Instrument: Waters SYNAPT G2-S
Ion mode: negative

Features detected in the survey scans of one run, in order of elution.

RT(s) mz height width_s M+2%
279 419.134 3.8e2 4 -
279 289.165 3.6e2 22 -
279 179.071 2.5e2 19 -
279 393.157 2.2e2 20 -
280 335.148 6.2e2 5 -
280 121.066 4.3e2 3 -
280 185.118 2.6e2 4 -
280 376.146 2.4e2 8 -
280 691.186 2.2e2 18 -
281 563.178 2.9e3 4 -
281 419.099 2.4e3 5 -
281 219.139 2.1e3 5 -
281 331.116 1.1e3 4 -
281 271.061 1.0e3 35 -
281 332.119 4.8e2 5 -
281 479.109 4.7e2 25 -
281 309.029 4.2e2 4 -
281 286.166 4.0e2 9 -
281 207.066 3.5e2 4 -
281 401.180 2.8e2 25 -
281 223.061 2.5e2 9 -
281 399.108 2.5e2 11 -
281 149.061 2.1e2 6 -
281 379.012 2.1e2 11 -
282 514.235 2.1e3 8 7
282 247.058 2.0e3 4 -
282 243.102 1.8e3 5 -
282 282.135 1.3e3 6 -
282 329.101 1.0e3 5 -
282 217.124 6.6e2 4 -
282 137.097 5.7e2 6 -
282 181.087 4.4e2 4 -
282 228.079 3.5e2 4 -
282 556.113 2.2e2 13 -
283 199.098 1.3e3 7 -
283 184.098 1.3e3 5 -
283 238.109 8.6e2 5 -
283 245.139 3.8e2 9 -
283 525.270 3.5e2 9 -
283 525.038 3.4e2 18 -
